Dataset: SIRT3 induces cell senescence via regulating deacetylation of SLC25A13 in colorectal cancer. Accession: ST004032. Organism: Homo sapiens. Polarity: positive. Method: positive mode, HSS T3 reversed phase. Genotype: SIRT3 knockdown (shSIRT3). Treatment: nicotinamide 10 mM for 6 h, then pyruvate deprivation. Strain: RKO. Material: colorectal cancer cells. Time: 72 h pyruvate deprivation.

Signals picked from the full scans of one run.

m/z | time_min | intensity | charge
194.9657 | 1.82 | 4.3e5 | -
156.1012 | 1.82 | 3.6e5 | -
252.1066 | 1.82 | 3.5e5 | -
360.0670 | 1.82 | 3.2e5 | -
102.0994 | 1.82 | 3.1e5 | -
247.0564 | 1.82 | 3.1e5 | -
269.0382 | 1.82 | 3.0e5 | -
346.0376 | 1.83 | 6.9e5 | -
308.1040 | 1.83 | 4.5e5 | -
196.0197 | 1.83 | 4.2e5 | -
324.0574 | 1.85 | 3.5e6 | 1
143.0333 | 1.85 | 2.5e6 | -
362.9832 | 1.85 | 9.2e5 | -
175.0412 | 1.85 | 7.0e5 | -
112.0391 | 1.85 | 6.7e5 | -
431.0703 | 1.85 | 3.6e5 | -
274.0905 | 1.85 | 3.4e5 | -
267.1185 | 1.86 | 1.4e6 | -
310.1112 | 1.86 | 1.0e6 | -
335.0620 | 1.86 | 7.2e5 | -
637.1534 | 1.86 | 5.1e5 | -
659.1346 | 1.86 | 4.1e5 | -
118.0811 | 1.88 | 5.6e5 | -
148.0962 | 1.88 | 4.9e5 | -
243.0252 | 1.88 | 3.5e5 | -
369.2476 | 1.88 | 3.3e5 | -
113.0595 | 1.89 | 9.5e5 | -
97.0397 | 1.89 | 5.4e5 | -
149.9397 | 1.89 | 3.1e5 | -
111.0552 | 1.91 | 6.1e5 | -
249.1067 | 1.91 | 5.7e5 | -
124.0583 | 1.91 | 5.4e5 | -
241.0782 | 1.91 | 3.0e5 | -
140.0675 | 1.92 | 1.6e6 | -
135.0023 | 1.92 | 1.2e6 | -
322.9910 | 1.92 | 7.2e5 | -
119.0830 | 1.92 | 5.4e5 | -
229.1172 | 1.92 | 4.5e5 | -
279.1105 | 1.92 | 4.0e5 | -
143.0333 | 1.94 | 2.6e6 | -
336.0460 | 1.94 | 2.5e6 | 1
188.0343 | 1.94 | 1.3e6 | -
269.1341 | 1.94 | 7.0e5 | -
358.0279 | 1.94 | 5.3e5 | -
245.1119 | 1.94 | 4.9e5 | -
269.2096 | 1.94 | 3.2e5 | -
126.0545 | 1.95 | 2.2e6 | -
125.0229 | 1.95 | 7.1e5 | -
216.0291 | 1.95 | 3.8e5 | -
167.0808 | 1.95 | 3.4e5 | -
140.0328 | 1.95 | 3.3e5 | -
90.0915 | 1.96 | 9.3e5 | -
520.0971 | 1.96 | 4.7e5 | -
153.0903 | 1.96 | 4.0e5 | -
126.0910 | 1.96 | 4.0e5 | -
166.0856 | 1.96 | 3.2e5 | -
162.0753 | 1.98 | 4.7e6 | 1
101.0032 | 1.98 | 2.8e6 | -
194.0473 | 1.98 | 1.8e6 | -
176.0368 | 1.98 | 8.4e5 | -
102.0549 | 1.99 | 4.5e6 | -
630.0672 | 1.99 | 1.0e6 | -
149.0260 | 1.99 | 8.3e5 | -
341.0017 | 1.99 | 8.1e5 | -
388.1074 | 1.99 | 5.9e5 | -
191.0476 | 2.01 | 1.4e6 | -
129.0541 | 2.01 | 1.3e6 | -
228.0620 | 2.01 | 8.4e5 | -
330.0922 | 2.01 | 7.0e5 | -
168.0482 | 2.01 | 5.4e5 | -
261.1544 | 2.01 | 4.2e5 | -
88.0217 | 2.01 | 3.8e5 | -
95.0605 | 2.01 | 3.7e5 | -
94.0653 | 2.01 | 3.5e5 | -
187.0956 | 2.01 | 3.1e5 | -
108.0443 | 2.02 | 1.3e6 | -
173.0913 | 2.02 | 7.6e5 | -
366.0946 | 2.02 | 6.0e5 | -
214.0134 | 2.02 | 5.6e5 | -
331.9572 | 2.02 | 4.7e5 | -
100.0216 | 2.02 | 4.6e5 | -
174.0754 | 2.02 | 3.7e5 | -
81.0702 | 2.04 | 4.9e6 | -
277.1016 | 2.04 | 2.4e6 | -
160.1324 | 2.04 | 2.2e6 | -
146.0263 | 2.04 | 2.2e6 | -
141.0652 | 2.04 | 1.7e6 | -
413.0854 | 2.04 | 1.5e6 | 2
151.0740 | 2.04 | 7.0e5 | -
91.0391 | 2.04 | 6.4e5 | -
246.1072 | 2.04 | 5.9e5 | -
177.0236 | 2.04 | 3.8e5 | -
200.9714 | 2.04 | 3.3e5 | -
217.0672 | 2.05 | 2.1e6 | -
192.9632 | 2.05 | 4.9e5 | -
309.2018 | 2.05 | 4.2e5 | -
445.1176 | 2.05 | 3.6e5 | -
152.0492 | 2.07 | 1.4e6 | -
283.2617 | 2.07 | 1.3e6 | 1
167.0919 | 2.07 | 1.2e6 | -
219.0965 | 2.07 | 9.0e5 | -
103.1117 | 2.07 | 3.6e5 | -
85.0286 | 2.08 | 3.4e6 | 1
124.0389 | 2.08 | 2.6e6 | -
371.0992 | 2.08 | 6.9e5 | -
167.0558 | 2.08 | 5.8e5 | -
299.1084 | 2.08 | 4.1e5 | -
251.0682 | 2.08 | 4.0e5 | -
189.9550 | 2.08 | 3.6e5 | -
104.0528 | 2.09 | 4.3e6 | -
103.0389 | 2.09 | 3.2e6 | -
90.9478 | 2.09 | 2.4e6 | -
207.9654 | 2.09 | 1.7e6 | -
113.0231 | 2.09 | 1.1e6 | -
160.0596 | 2.09 | 9.1e5 | -
113.0594 | 2.09 | 7.7e5 | -
139.0384 | 2.09 | 6.8e5 | -
146.0915 | 2.09 | 6.6e5 | -
142.0493 | 2.09 | 5.9e5 | -
233.9895 | 2.09 | 4.7e5 | -
133.9655 | 2.09 | 4.2e5 | -
154.0492 | 2.09 | 3.9e5 | -
298.1243 | 2.09 | 3.9e5 | -
231.9853 | 2.09 | 3.7e5 | -
287.1096 | 2.11 | 4.4e6 | -
153.0400 | 2.11 | 4.3e6 | -
113.0207 | 2.11 | 1.5e6 | -
201.0513 | 2.11 | 1.2e6 | -
190.9628 | 2.11 | 1.1e6 | -
137.0588 | 2.11 | 9.7e5 | -
146.0805 | 2.11 | 9.5e5 | -
91.0574 | 2.11 | 9.4e5 | -
223.0331 | 2.11 | 7.7e5 | -
118.0496 | 2.11 | 7.6e5 | -
164.0908 | 2.11 | 6.4e5 | -
179.9706 | 2.11 | 5.9e5 | -
192.0858 | 2.11 | 5.2e5 | -
143.1061 | 2.11 | 5.0e5 | -
211.2046 | 2.11 | 4.1e5 | -
106.0494 | 2.11 | 3.2e5 | -
233.9809 | 2.12 | 4.6e6 | 1
152.0481 | 2.12 | 4.0e6 | -
114.0547 | 2.12 | 2.1e6 | -
279.9862 | 2.12 | 1.2e6 | -
317.1009 | 2.12 | 9.9e5 | -
205.9861 | 2.12 | 8.9e5 | -
174.9905 | 2.12 | 8.9e5 | -
151.9760 | 2.12 | 8.5e5 | -
193.0010 | 2.12 | 8.3e5 | -
346.0075 | 2.12 | 7.8e5 | -
186.0865 | 2.12 | 5.9e5 | -
275.0071 | 2.12 | 4.8e5 | -
131.0698 | 2.12 | 4.2e5 | -
161.0955 | 2.12 | 3.1e5 | -
189.1225 | 2.14 | 3.4e6 | -
251.9913 | 2.14 | 1.3e6 | -
373.1022 | 2.14 | 1.0e6 | -
172.0595 | 2.14 | 8.6e5 | -
154.0564 | 2.14 | 8.0e5 | -
127.1113 | 2.14 | 8.0e5 | -
177.9915 | 2.14 | 5.7e5 | -
155.0276 | 2.14 | 5.7e5 | -
161.9602 | 2.14 | 5.3e5 | -
297.0811 | 2.14 | 3.4e5 | -
124.0389 | 2.15 | 4.0e6 | -
152.0509 | 2.15 | 3.9e6 | -
341.0601 | 2.15 | 7.5e5 | -
152.0425 | 2.15 | 6.1e5 | -
197.1136 | 2.15 | 3.7e5 | -
454.1531 | 2.17 | 1.6e6 | -
128.0449 | 2.17 | 1.3e6 | -
304.1011 | 2.17 | 1.1e6 | -
759.1327 | 2.17 | 5.6e5 | -
151.0958 | 2.17 | 5.0e5 | -
481.1199 | 2.17 | 4.1e5 | -
139.0860 | 2.17 | 3.7e5 | -
187.9843 | 2.17 | 3.7e5 | -
135.0295 | 2.18 | 4.2e6 | 1
110.0347 | 2.18 | 2.1e6 | -
365.1106 | 2.18 | 1.7e6 | -
266.0732 | 2.18 | 8.1e5 | -
756.2494 | 2.18 | 7.3e5 | -
302.1095 | 2.18 | 5.2e5 | -
256.2621 | 2.18 | 4.1e5 | -
476.0901 | 2.19 | 1.7e6 | -
417.1217 | 2.19 | 9.0e5 | -
96.8412 | 2.19 | 7.6e5 | -
230.9813 | 2.19 | 6.0e5 | -
551.1733 | 2.19 | 5.1e5 | -
166.0716 | 2.19 | 4.5e5 | -
109.0507 | 2.19 | 4.2e5 | -
108.0442 | 2.21 | 1.4e6 | -
111.0439 | 2.21 | 1.2e6 | -
99.0553 | 2.21 | 5.7e5 | -
169.0487 | 2.21 | 4.0e5 | -
164.0335 | 2.21 | 3.4e5 | -
301.1061 | 2.22 | 4.4e6 | -
101.0961 | 2.22 | 4.2e6 | -
487.1758 | 2.22 | 3.5e6 | 1
87.0443 | 2.22 | 2.1e6 | -
97.0648 | 2.22 | 9.2e5 | -
301.9815 | 2.22 | 8.4e5 | -
112.0755 | 2.22 | 8.2e5 | -
95.0240 | 2.22 | 8.0e5 | -
142.0856 | 2.22 | 6.4e5 | -
114.0313 | 2.22 | 6.3e5 | -
150.0657 | 2.22 | 4.3e5 | -
498.0721 | 2.22 | 3.2e5 | -
123.0437 | 2.24 | 1.1e6 | -
157.1216 | 2.24 | 5.1e5 | -
82.0735 | 2.24 | 4.9e5 | -
134.0306 | 2.24 | 4.6e5 | -
123.0800 | 2.24 | 4.6e5 | -
166.0493 | 2.24 | 4.0e5 | -
230.9687 | 2.24 | 3.6e5 | -
129.0177 | 2.24 | 3.2e5 | -
169.0964 | 2.24 | 3.0e5 | -
85.0286 | 2.25 | 3.4e6 | -
172.0394 | 2.25 | 1.6e6 | -
474.0917 | 2.25 | 9.4e5 | -
336.0461 | 2.25 | 5.3e5 | -
217.1285 | 2.25 | 4.9e5 | -
426.0880 | 2.25 | 4.6e5 | -
391.2819 | 2.25 | 4.4e5 | -
98.9843 | 2.27 | 5.3e6 | -
87.0265 | 2.27 | 1.5e6 | -
215.0150 | 2.27 | 5.7e5 | -
172.9763 | 2.27 | 3.8e5 | -
225.1837 | 2.27 | 3.7e5 | -
338.1359 | 2.27 | 3.1e5 | -
189.0860 | 2.28 | 1.5e6 | -
96.0081 | 2.28 | 1.4e6 | -
211.0677 | 2.28 | 1.2e6 | -
138.0543 | 2.28 | 1.1e6 | -
229.9610 | 2.28 | 6.0e5 | -
158.1167 | 2.28 | 5.7e5 | -
206.0649 | 2.28 | 5.3e5 | -
212.9582 | 2.28 | 5.1e5 | -
332.0666 | 2.28 | 4.5e5 | -
147.0645 | 2.28 | 3.8e5 | -
213.1839 | 2.28 | 3.1e5 | -
654.1039 | 2.28 | 3.1e5 | -
146.1168 | 2.28 | 3.1e5 | -
119.0335 | 2.28 | 3.0e5 | -
81.0701 | 2.29 | 4.9e6 | -
104.1069 | 2.29 | 3.8e6 | -
347.0232 | 2.29 | 2.3e6 | -
97.0284 | 2.29 | 2.0e6 | -
115.0500 | 2.29 | 1.7e6 | -
352.0528 | 2.29 | 4.3e5 | -
177.9552 | 2.29 | 3.6e5 | -
110.0599 | 2.31 | 2.3e6 | -
470.1412 | 2.31 | 7.5e5 | -
195.1217 | 2.31 | 5.0e5 | -
290.1327 | 2.31 | 4.3e5 | -
362.0649 | 2.31 | 4.2e5 | -
247.0912 | 2.32 | 2.2e6 | 1
632.1232 | 2.32 | 1.9e6 | 1
269.0731 | 2.32 | 8.2e5 | -
202.0700 | 2.32 | 4.4e5 | -
287.2200 | 2.32 | 4.2e5 | -
227.1993 | 2.32 | 3.3e5 | -
131.0156 | 2.32 | 3.0e5 | -
141.9579 | 2.34 | 1.5e6 | -
346.0453 | 2.34 | 1.2e6 | -
331.0745 | 2.34 | 1.2e6 | -
242.6407 | 2.34 | 8.1e5 | -
85.0109 | 2.34 | 6.4e5 | -
220.0805 | 2.34 | 4.4e5 | -
297.0808 | 2.34 | 3.9e5 | -
484.2739 | 2.34 | 3.8e5 | -
309.2014 | 2.34 | 3.5e5 | -
151.1110 | 2.34 | 3.3e5 | -
232.1168 | 2.35 | 9.3e5 | -
428.0345 | 2.35 | 7.6e5 | -
250.1271 | 2.37 | 3.1e6 | 1
280.1375 | 2.37 | 1.6e6 | 1
267.0573 | 2.37 | 1.5e6 | -
129.0542 | 2.37 | 1.2e6 | -
122.0597 | 2.37 | 9.5e5 | -
307.9125 | 2.37 | 4.7e5 | -
173.1165 | 2.37 | 4.7e5 | -
120.9805 | 2.37 | 4.3e5 | -
103.0502 | 2.37 | 4.0e5 | -
109.0647 | 2.37 | 3.5e5 | -
179.0442 | 2.37 | 3.3e5 | -
245.0755 | 2.38 | 4.7e6 | 1
143.0332 | 2.38 | 3.0e6 | -
209.0546 | 2.38 | 1.4e6 | -
108.0443 | 2.38 | 1.2e6 | -
155.0444 | 2.38 | 7.4e5 | -
262.1273 | 2.38 | 5.7e5 | -
373.6037 | 2.38 | 3.2e5 | -
81.0702 | 2.40 | 4.6e6 | -
206.1013 | 2.40 | 3.7e6 | 1
152.0311 | 2.40 | 2.8e6 | -
150.0544 | 2.40 | 2.5e6 | -
140.0699 | 2.40 | 7.2e5 | -
181.9499 | 2.40 | 4.7e5 | -
246.9760 | 2.40 | 3.8e5 | -
79.0181 | 2.40 | 3.7e5 | -
173.0912 | 2.40 | 3.5e5 | -
168.0647 | 2.41 | 3.7e6 | 1
99.0441 | 2.41 | 2.6e6 | -
100.0757 | 2.41 | 1.8e6 | -
259.0912 | 2.41 | 1.3e6 | -
138.0543 | 2.41 | 1.1e6 | -
106.0498 | 2.41 | 3.3e5 | -
94.0652 | 2.41 | 3.3e5 | -
490.0423 | 2.41 | 3.3e5 | -
229.9735 | 2.41 | 3.2e5 | -
139.0496 | 2.43 | 8.3e5 | -
227.1014 | 2.43 | 4.0e5 | -
126.0909 | 2.43 | 3.5e5 | -
102.0549 | 2.44 | 3.7e6 | -
103.0389 | 2.44 | 3.1e6 | 1
440.1309 | 2.44 | 2.3e6 | 1
176.0909 | 2.44 | 2.0e6 | -
251.0681 | 2.44 | 8.4e5 | -
85.0479 | 2.44 | 7.3e5 | -
360.0814 | 2.44 | 4.3e5 | -
274.9709 | 2.44 | 3.1e5 | -
637.1534 | 2.46 | 1.0e6 | -
225.1303 | 2.46 | 6.4e5 | -
243.1327 | 2.46 | 5.5e5 | -
669.0880 | 2.46 | 5.2e5 | -
396.9769 | 2.46 | 4.9e5 | -
277.1019 | 2.46 | 4.6e5 | -
671.0896 | 2.46 | 3.5e5 | -
180.0509 | 2.46 | 3.3e5 | -
645.1816 | 2.47 | 1.3e6 | 1
174.1117 | 2.47 | 5.8e5 | -
300.1187 | 2.47 | 3.5e5 | -
361.1805 | 2.49 | 1.4e6 | -
915.1671 | 2.49 | 1.0e6 | -
308.2692 | 2.49 | 8.3e5 | -
369.3492 | 2.49 | 6.2e5 | -
271.2255 | 2.49 | 4.4e5 | -
975.1622 | 2.49 | 4.3e5 | -
338.0728 | 2.49 | 3.3e5 | -
175.9758 | 2.49 | 3.1e5 | -
104.1069 | 2.50 | 2.9e6 | -
291.0627 | 2.50 | 1.9e6 | -
76.0207 | 2.50 | 1.7e6 | -
245.0577 | 2.50 | 1.5e6 | -
142.0314 | 2.50 | 1.2e6 | -
290.0795 | 2.50 | 1.1e6 | -
361.0009 | 2.50 | 7.6e5 | -
88.0217 | 2.50 | 5.1e5 | -
129.0905 | 2.50 | 4.8e5 | -
101.0345 | 2.50 | 3.8e5 | -
655.1496 | 2.50 | 3.4e5 | -
233.0579 | 2.52 | 5.3e6 | 1
76.0219 | 2.52 | 4.0e6 | -
162.0209 | 2.52 | 2.5e6 | -
77.0217 | 2.52 | 1.5e6 | -
668.0824 | 2.52 | 8.4e5 | -
116.0162 | 2.52 | 6.9e5 | -
362.0079 | 2.52 | 4.7e5 | -
284.2650 | 2.52 | 4.2e5 | -
282.0993 | 2.52 | 4.1e5 | -
105.0334 | 2.52 | 4.1e5 | -
312.1088 | 2.52 | 3.6e5 | -
103.0389 | 2.53 | 3.2e6 | -
116.9716 | 2.53 | 1.3e6 | -
139.1111 | 2.53 | 7.9e5 | -
83.0858 | 2.53 | 7.6e5 | -
922.2513 | 2.53 | 4.4e5 | -
100.0393 | 2.55 | 1.5e6 | -
172.0959 | 2.55 | 6.5e5 | -
178.0854 | 2.55 | 6.1e5 | -
141.0539 | 2.55 | 4.9e5 | -
235.0994 | 2.55 | 4.6e5 | -
144.0367 | 2.55 | 4.5e5 | -
379.0110 | 2.55 | 3.6e5 | -
123.0104 | 2.56 | 1.5e6 | -
123.0983 | 2.56 | 1.0e6 | -
380.1291 | 2.56 | 8.4e5 | -
96.8411 | 2.56 | 7.5e5 | -
143.0696 | 2.56 | 6.0e5 | -
295.0578 | 2.56 | 5.5e5 | -
188.0908 | 2.56 | 5.2e5 | -
233.0755 | 2.56 | 3.3e5 | -
124.0519 | 2.58 | 5.3e6 | 1
128.1066 | 2.58 | 8.1e5 | -
140.0698 | 2.58 | 6.2e5 | -
215.1379 | 2.58 | 4.8e5 | -
123.0511 | 2.59 | 4.3e6 | -
123.0488 | 2.59 | 1.7e6 | -
123.0640 | 2.59 | 7.3e5 | -
222.1113 | 2.59 | 6.8e5 | -
221.0579 | 2.59 | 4.4e5 | -
105.0447 | 2.59 | 4.3e5 | -
143.0809 | 2.59 | 4.0e5 | -
234.1152 | 2.59 | 3.1e5 | -
79.0417 | 2.61 | 1.4e6 | -
78.0340 | 2.61 | 6.6e5 | -
310.0756 | 2.61 | 3.8e5 | -
288.2014 | 2.61 | 3.1e5 | -
96.0445 | 2.62 | 3.6e6 | 1
